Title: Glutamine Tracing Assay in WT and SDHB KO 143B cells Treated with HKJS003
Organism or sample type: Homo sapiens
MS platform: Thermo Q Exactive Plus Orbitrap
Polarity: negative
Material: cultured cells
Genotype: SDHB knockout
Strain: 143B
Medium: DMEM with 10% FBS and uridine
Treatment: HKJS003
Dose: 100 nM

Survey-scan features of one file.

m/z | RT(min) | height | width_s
122.035 | 8.90 | 1.3e6 | 7
91.029 | 8.90 | 1.1e6 | 6
160.061 | 8.90 | 1.0e6 | 10
89.036 | 8.90 | 9.9e5 | 4
91.049 | 8.90 | 9.7e5 | 11
118.040 | 8.90 | 9.5e5 | 7
136.050 | 8.90 | 9.2e5 | 7
107.024 | 8.90 | 6.6e5 | 13
175.062 | 8.90 | 6.0e5 | 13
93.008 | 8.90 | 5.9e5 | 6
90.008 | 8.90 | 5.9e5 | 6
80.964 | 8.90 | 5.6e5 | 13
132.029 | 8.92 | 1.2e7 | 7
135.039 | 8.92 | 7.5e6 | 11
133.026 | 8.92 | 6.9e6 | 10
136.042 | 8.92 | 5.6e6 | 11
136.036 | 8.92 | 4.8e6 | 11
137.040 | 8.92 | 3.4e6 | 10
88.039 | 8.92 | 1.8e6 | 11
92.046 | 8.92 | 6.7e5 | 10
116.071 | 8.97 | 1.6e6 | 7
154.061 | 8.97 | 5.7e5 | 16
112.039 | 8.99 | 2.6e6 | 11
171.006 | 8.99 | 2.2e6 | 11
128.034 | 8.99 | 1.8e6 | 7
121.032 | 9.02 | 5.6e6 | 6
134.035 | 9.02 | 3.9e6 | 7
91.029 | 9.02 | 9.2e5 | 10
190.017 | 9.04 | 9.4e5 | 19
87.007 | 9.04 | 5.9e5 | 17
151.042 | 9.06 | 8.3e5 | 9
175.024 | 9.06 | 7.6e5 | 11
426.023 | 9.07 | 1.1e6 | 11
121.032 | 9.09 | 1.7e7 | 4
129.018 | 9.09 | 2.3e6 | 9
152.046 | 9.11 | 2.0e7 | 11
147.029 | 9.11 | 9.9e6 | 13
150.039 | 9.11 | 8.6e5 | 13
120.028 | 9.11 | 6.7e5 | 11
80.964 | 9.11 | 5.8e5 | 7
117.018 | 9.13 | 4.8e6 | 13
78.958 | 9.13 | 4.5e6 | 14
210.028 | 9.13 | 3.2e6 | 11
610.081 | 9.13 | 1.6e6 | 12
76.038 | 9.13 | 1.5e6 | 11
128.034 | 9.13 | 1.5e6 | 24
103.021 | 9.13 | 5.3e5 | 11
91.029 | 9.16 | 8.1e5 | 7
607.074 | 9.16 | 2.0e7 | 12
302.534 | 9.16 | 1.7e6 | 11
606.075 | 9.18 | 2.8e7 | 12
112.050 | 9.18 | 1.1e6 | 20
338.989 | 9.25 | 6.1e6 | 8
168.990 | 9.25 | 5.8e6 | 14
130.086 | 9.25 | 3.0e6 | 24
398.956 | 9.25 | 8.5e5 | 7
399.010 | 9.28 | 5.2e5 | 7
105.037 | 9.30 | 7.6e6 | 7
132.056 | 9.30 | 2.2e6 | 20
136.050 | 9.30 | 8.9e5 | 24
90.008 | 9.30 | 5.6e5 | 34
189.077 | 9.30 | 5.3e5 | 33
150.030 | 9.35 | 1.5e7 | 12
145.013 | 9.35 | 2.9e6 | 12
101.023 | 9.35 | 1.8e6 | 14
149.027 | 9.35 | 6.8e5 | 12
148.023 | 9.35 | 6.6e5 | 12
94.979 | 9.40 | 3.6e6 | 146
130.040 | 9.40 | 9.0e5 | 34
280.142 | 9.40 | 1.8e6 | 9
275.125 | 9.42 | 3.5e6 | 9
91.029 | 9.42 | 9.7e5 | 17
133.013 | 9.45 | 2.5e6 | 4
136.023 | 9.45 | 1.7e6 | 4
116.927 | 9.45 | 5.6e5 | 13
80.964 | 9.45 | 5.5e5 | 17
96.968 | 9.49 | 1.6e7 | 4
229.012 | 9.49 | 2.8e6 | 16
115.002 | 9.49 | 1.1e6 | 6
254.913 | 9.50 | 7.0e5 | 6
326.989 | 9.52 | 6.8e5 | 6
78.958 | 9.54 | 2.2e7 | 6
106.040 | 9.54 | 1.0e7 | 13
91.029 | 9.54 | 1.1e6 | 9
107.035 | 9.57 | 5.5e6 | 23
132.056 | 9.57 | 2.3e6 | 14
131.035 | 9.57 | 1.7e6 | 34
121.051 | 9.57 | 8.8e5 | 11
334.880 | 9.57 | 8.5e5 | 25
78.958 | 9.59 | 3.9e7 | 6
168.990 | 9.59 | 4.2e6 | 6
118.013 | 9.59 | 2.5e6 | 7
119.016 | 9.59 | 2.1e6 | 6
96.972 | 9.59 | 5.3e5 | 4
512.823 | 9.59 | 1.4e6 | 16
194.946 | 9.61 | 2.8e7 | 14
176.935 | 9.61 | 2.1e7 | 13
414.846 | 9.61 | 2.9e6 | 13
134.017 | 9.61 | 2.0e6 | 7
333.060 | 9.61 | 1.8e6 | 15
158.924 | 9.61 | 1.4e6 | 11
292.924 | 9.64 | 3.0e6 | 17
357.000 | 9.64 | 8.0e5 | 16
216.928 | 9.64 | 7.2e5 | 26
390.901 | 9.64 | 6.7e5 | 16
96.965 | 9.64 | 6.5e5 | 7
319.037 | 9.64 | 5.4e5 | 11
259.022 | 9.64 | 3.2e6 | 18
133.013 | 9.66 | 4.0e7 | 14
136.023 | 9.66 | 2.8e7 | 13
137.027 | 9.66 | 2.0e7 | 14
106.040 | 9.66 | 9.0e6 | 9
115.002 | 9.66 | 4.5e6 | 14
221.060 | 9.66 | 4.2e6 | 11
135.020 | 9.66 | 3.4e6 | 13
179.055 | 9.66 | 2.6e6 | 7
119.016 | 9.66 | 2.2e6 | 6
98.973 | 9.66 | 7.3e5 | 19
107.035 | 9.69 | 4.6e6 | 6
78.958 | 9.71 | 2.9e7 | 6
130.086 | 9.71 | 3.0e6 | 10
157.122 | 9.71 | 2.1e6 | 124
116.071 | 9.71 | 1.5e6 | 4
128.034 | 9.71 | 1.4e6 | 27
80.964 | 9.71 | 6.5e5 | 36
168.990 | 9.73 | 1.0e7 | 11
266.968 | 9.73 | 1.2e6 | 13
179.055 | 9.76 | 4.3e6 | 10
338.989 | 9.76 | 9.5e5 | 9
314.906 | 9.78 | 5.9e5 | 24
91.029 | 9.78 | 5.6e5 | 10
130.086 | 9.81 | 2.8e6 | 9
107.035 | 9.81 | 2.4e6 | 10
133.051 | 9.81 | 1.1e6 | 9
116.071 | 9.83 | 1.4e6 | 6
289.033 | 9.83 | 9.0e5 | 12
508.980 | 9.93 | 1.1e6 | 13
263.475 | 9.95 | 6.2e5 | 13
505.989 | 9.95 | 7.9e6 | 13
527.958 | 9.95 | 1.2e6 | 13
565.048 | 9.97 | 2.4e7 | 13
184.001 | 9.97 | 7.2e5 | 13
426.023 | 9.97 | 5.5e5 | 13
566.051 | 10.00 | 4.6e6 | 13
282.020 | 10.00 | 5.8e5 | 10
130.086 | 10.02 | 2.4e6 | 6
402.995 | 10.03 | 2.9e6 | 16
116.071 | 10.05 | 1.2e6 | 173
189.051 | 10.05 | 5.8e5 | 14
196.894 | 10.09 | 3.8e6 | 60
80.964 | 10.17 | 5.2e5 | 6
178.884 | 10.19 | 7.6e5 | 60
357.000 | 10.20 | 1.4e6 | 11
259.022 | 10.22 | 1.0e7 | 12
358.948 | 10.22 | 8.6e5 | 13
519.052 | 10.22 | 9.4e5 | 8
303.084 | 10.27 | 2.6e6 | 12
285.073 | 10.27 | 7.7e5 | 10
401.061 | 10.27 | 6.1e5 | 12
106.040 | 10.29 | 7.2e6 | 48
107.035 | 10.29 | 3.6e6 | 20
136.051 | 10.29 | 6.9e5 | 42
80.964 | 10.29 | 5.3e5 | 9
184.985 | 10.31 | 1.7e6 | 22
96.968 | 10.34 | 7.9e6 | 7
132.056 | 10.38 | 1.6e6 | 60
131.035 | 10.38 | 1.0e6 | 22
91.029 | 10.38 | 8.4e5 | 36
118.040 | 10.38 | 5.5e5 | 29
274.873 | 10.46 | 5.2e5 | 45
80.964 | 10.46 | 5.2e5 | 7
96.968 | 10.51 | 6.5e6 | 10
168.980 | 10.51 | 7.4e5 | 13
80.964 | 10.53 | 5.2e5 | 7
194.905 | 10.60 | 2.3e6 | 33
96.968 | 10.72 | 5.1e6 | 15
91.029 | 10.77 | 6.7e5 | 6
622.176 | 10.78 | 1.9e6 | 10
616.162 | 10.80 | 2.0e6 | 11
611.146 | 10.80 | 7.4e5 | 11
617.160 | 10.80 | 2.0e6 | 11
621.179 | 10.80 | 1.5e6 | 10
96.959 | 10.82 | 1.2e7 | 6
247.057 | 10.82 | 6.2e5 | 12
275.018 | 10.87 | 7.9e5 | 18
136.051 | 10.87 | 5.6e5 | 9
130.086 | 10.89 | 2.2e6 | 29
80.964 | 10.89 | 5.6e5 | 31
174.937 | 10.89 | 5.5e5 | 15
96.959 | 10.92 | 2.3e7 | 7
194.927 | 10.92 | 5.8e6 | 10
98.955 | 10.92 | 1.1e6 | 12
196.885 | 10.92 | 1.0e6 | 10
482.962 | 10.95 | 4.6e6 | 16
504.931 | 10.95 | 7.5e5 | 14
115.021 | 11.02 | 7.5e5 | 16
91.029 | 11.02 | 6.3e5 | 22
191.019 | 11.04 | 8.6e6 | 22
195.033 | 11.04 | 4.1e6 | 22
194.029 | 11.04 | 2.8e6 | 22
178.025 | 11.04 | 1.1e6 | 13
111.008 | 11.04 | 9.3e5 | 16
173.008 | 11.04 | 8.1e5 | 13
133.032 | 11.04 | 8.1e5 | 13
338.989 | 11.14 | 8.7e6 | 16
78.958 | 11.21 | 1.6e6 | 10
94.979 | 11.23 | 2.6e6 | 10
482.975 | 11.26 | 6.5e5 | 13
130.086 | 11.36 | 1.9e6 | 26
78.958 | 11.38 | 1.5e6 | 15
91.029 | 11.38 | 6.3e5 | 6
122.035 | 11.38 | 5.5e5 | 10
136.051 | 11.38 | 5.2e5 | 20
196.036 | 11.40 | 4.6e6 | 39
116.927 | 11.45 | 4.0e6 | 71
91.029 | 11.67 | 6.8e5 | 16
375.038 | 11.67 | 6.6e5 | 35
106.040 | 11.77 | 7.4e6 | 36
136.051 | 11.77 | 6.8e5 | 13
579.028 | 11.87 | 1.4e6 | 12
134.048 | 12.03 | 1.0e6 | 4
116.927 | 12.08 | 5.4e6 | 41
136.051 | 12.27 | 7.0e5 | 29
134.048 | 12.35 | 1.0e6 | 4
145.097 | 12.37 | 4.1e6 | 19
136.051 | 12.39 | 7.3e5 | 10
134.048 | 12.42 | 9.5e5 | 6
320.063 | 12.51 | 7.2e6 | 10
240.051 | 12.51 | 7.1e5 | 10
302.052 | 12.52 | 3.1e6 | 10
91.029 | 12.59 | 9.0e5 | 55
153.066 | 12.68 | 9.1e5 | 27
134.048 | 12.78 | 9.1e5 | 7
131.081 | 12.87 | 5.4e5 | 20
173.104 | 12.90 | 3.0e6 | 20
106.040 | 12.99 | 1.2e7 | 22
132.056 | 12.99 | 2.7e6 | 96
91.029 | 12.99 | 1.3e6 | 29
136.051 | 12.99 | 1.3e6 | 17
116.927 | 13.19 | 6.1e6 | 68
136.051 | 13.19 | 7.8e5 | 6
91.029 | 13.23 | 8.9e5 | 13
272.884 | 13.31 | 7.5e5 | 270
116.927 | 13.38 | 6.1e6 | 19
106.040 | 13.45 | 8.6e6 | 16
91.029 | 13.45 | 1.1e6 | 10
136.051 | 13.45 | 9.4e5 | 26
112.936 | 13.50 | 5.8e5 | 16
91.029 | 13.57 | 1.1e6 | 7
134.894 | 13.77 | 2.8e6 | 6
136.891 | 13.77 | 9.7e5 | 6
152.072 | 13.77 | 5.6e5 | 6
106.040 | 13.79 | 7.6e6 | 13
136.051 | 13.79 | 9.0e5 | 7
106.040 | 13.86 | 6.4e6 | 6
91.029 | 13.98 | 1.2e6 | 23
106.040 | 14.01 | 1.0e7 | 9
106.040 | 14.15 | 1.1e7 | 7
91.029 | 14.15 | 1.3e6 | 38
136.051 | 14.15 | 1.2e6 | 20
136.051 | 14.42 | 1.1e6 | 12
136.051 | 14.69 | 1.1e6 | 15
91.029 | 14.71 | 1.4e6 | 73
157.122 | 15.00 | 2.5e6 | 320
136.051 | 15.00 | 1.2e6 | 26
106.040 | 15.19 | 1.0e7 | 12
136.051 | 15.19 | 1.2e6 | 6
106.040 | 15.36 | 1.0e7 | 19
136.051 | 15.82 | 1.2e6 | 36
136.051 | 15.99 | 1.3e6 | 7
136.051 | 16.09 | 1.7e6 | 7
91.029 | 16.09 | 1.6e6 | 19
136.051 | 16.21 | 1.7e6 | 13
